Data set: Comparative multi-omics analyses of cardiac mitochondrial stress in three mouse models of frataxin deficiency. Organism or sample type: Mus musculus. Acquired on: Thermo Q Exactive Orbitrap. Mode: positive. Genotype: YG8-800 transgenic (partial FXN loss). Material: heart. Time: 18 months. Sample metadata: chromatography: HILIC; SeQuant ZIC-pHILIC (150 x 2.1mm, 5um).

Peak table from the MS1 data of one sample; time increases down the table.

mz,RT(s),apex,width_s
168.048,626,2.8e5,11
132.102,626,2.7e5,49
144.045,626,2.7e5,6
505.057,626,2.6e5,6
397.123,626,2.5e5,16
830.628,626,1.6e5,8
74.023,627,9.5e4,12
72.081,627,8.7e4,15
147.122,628,2.7e5,13
85.052,630,1.7e5,9
959.668,630,1.5e5,7
447.346,630,1.0e5,16
80.049,630,7.7e4,26
216.063,631,4.2e5,11
129.065,631,4.1e5,17
372.318,631,2.5e5,19
75.031,631,1.7e5,7
536.164,631,6.1e4,19
668.188,632,2.9e5,8
206.077,632,2.3e5,18
213.141,632,2.3e5,23
793.202,632,2.0e5,7
174.127,632,1.7e5,20
112.039,632,1.3e5,14
125.071,633,4.4e5,37
186.123,633,1.5e5,43
199.180,633,1.1e5,30
166.097,633,1.1e5,18
131.162,633,1.0e5,39
136.062,634,2.6e5,8
773.075,634,2.6e5,11
290.134,634,1.7e5,8
138.066,634,1.3e5,36
794.128,634,1.0e5,7
240.053,634,1.0e5,6
122.096,634,9.8e4,21
95.024,634,8.3e4,17
165.050,636,3.6e5,21
161.128,636,2.2e5,10
544.101,636,2.0e5,6
151.047,636,1.9e5,5
810.131,636,1.4e5,13
759.131,636,1.1e5,5
181.028,636,1.1e5,17
255.046,636,9.2e4,10
258.064,636,8.8e4,7
228.232,636,8.4e4,11
292.102,636,6.4e4,10
94.052,636,6.1e4,4
373.321,636,3.1e4,8
86.060,637,2.6e5,10
87.044,637,1.8e5,8
185.032,637,1.6e5,7
419.086,637,1.6e5,7
359.191,637,1.4e5,8
274.091,637,1.4e5,10
132.071,637,1.3e5,5
509.103,637,1.2e5,7
565.156,637,1.1e5,6
180.104,637,9.1e4,7
420.014,637,7.3e4,6
358.196,637,7.1e4,18
294.072,637,7.0e4,8
337.142,637,5.6e4,7
279.093,637,4.9e4,10
310.113,638,1.3e5,10
315.127,638,1.2e5,6
152.031,638,1.0e5,6
225.053,638,8.0e4,18
276.166,638,7.9e4,11
402.093,638,7.3e4,6
422.044,638,6.0e4,6
109.076,638,5.1e4,15
117.102,638,4.6e4,13
314.084,638,3.7e4,6
113.059,638,3.5e4,11
191.040,639,1.3e5,9
316.054,639,9.9e4,6
164.128,639,8.8e4,15
441.069,639,8.4e4,6
142.123,639,7.4e4,9
240.096,639,3.8e4,13
126.074,639,3.5e4,11
595.175,639,3.2e4,5
760.217,639,3.1e4,12
199.107,639,2.9e4,13
169.985,640,2.3e5,10
132.071,640,1.5e5,13
203.113,640,1.1e5,7
403.131,640,9.7e4,9
108.055,640,8.8e4,12
315.238,640,7.2e4,10
596.076,640,6.7e4,7
248.169,640,6.0e4,12
482.068,640,4.2e4,5
189.030,640,4.0e4,7
125.090,640,3.2e4,9
234.077,642,2.7e5,13
460.087,642,2.0e5,13
331.110,642,1.8e5,7
222.997,642,1.3e5,9
183.086,642,1.2e5,13
132.071,642,1.2e5,9
362.165,642,9.8e4,11
914.143,642,6.5e4,9
326.030,642,4.9e4,7
89.071,642,4.5e4,16
491.207,642,4.4e4,9
178.058,642,4.3e4,6
172.169,642,4.1e4,27
256.081,642,4.0e4,7
136.076,642,3.9e4,21
178.122,642,3.8e4,11
84.057,642,2.7e4,12
154.134,643,2.6e5,12
155.042,643,2.6e5,11
106.086,643,2.0e5,15
333.176,643,1.3e5,11
177.024,643,1.1e5,6
218.042,643,9.0e4,12
258.075,643,8.0e4,6
329.192,643,7.1e4,11
115.050,643,6.2e4,29
208.060,643,6.2e4,9
249.095,643,5.4e4,6
189.087,643,5.1e4,5
936.126,643,4.4e4,5
288.105,643,4.3e4,5
477.192,643,4.1e4,6
279.129,643,4.0e4,6
190.025,643,3.8e4,6
231.133,643,3.5e4,11
88.112,643,3.5e4,15
170.039,643,3.5e4,9
134.071,643,3.0e4,5
225.196,643,2.8e4,9
142.050,643,2.6e4,6
185.164,644,8.9e4,13
186.087,644,8.7e4,12
345.138,644,7.8e4,17
112.050,644,7.7e4,31
126.066,644,7.3e4,35
100.039,644,6.4e4,21
250.050,644,5.5e4,10
111.091,644,4.9e4,17
159.099,644,4.3e4,6
140.034,644,3.5e4,9
349.117,645,3.3e5,19
246.155,645,3.1e5,11
811.110,645,1.4e5,10
219.097,645,1.2e5,12
103.086,645,1.2e5,34
225.086,645,8.9e4,13
148.096,645,5.4e4,27
251.185,645,5.2e4,15
315.157,645,5.2e4,4
163.075,645,4.8e4,19
136.589,645,4.6e4,10
228.098,645,4.2e4,6
124.075,645,4.2e4,15
272.171,647,4.0e5,16
73.788,647,3.4e5,6
329.148,647,2.3e5,7
247.128,647,2.1e5,7
344.148,647,1.5e5,6
270.148,647,1.2e5,7
187.071,647,9.3e4,10
382.171,647,7.2e4,11
193.143,647,5.3e4,28
92.070,647,4.6e4,7
157.097,647,4.4e4,8
168.077,647,3.9e4,11
128.034,648,3.5e5,13
307.113,648,2.6e5,8
204.134,648,2.5e5,19
162.076,648,2.2e5,12
248.034,648,2.1e5,7
130.061,648,1.5e5,13
157.061,648,1.5e5,10
168.069,648,1.2e5,17
738.114,648,1.2e5,11
74.023,648,1.1e5,10
134.057,648,1.1e5,10
119.058,648,9.8e4,10
181.108,648,9.2e4,10
156.070,648,5.7e4,22
160.096,648,5.3e4,25
187.107,648,5.1e4,24
193.133,648,4.8e4,22
115.063,648,4.4e4,21
168.065,648,3.8e4,21
266.123,649,4.2e5,10
304.096,649,1.2e5,13
230.095,649,1.0e5,14
595.166,649,1.0e5,10
157.074,649,9.8e4,23
275.123,649,7.3e4,10
322.106,649,7.2e4,7
101.034,649,6.8e4,8
260.079,649,6.5e4,6
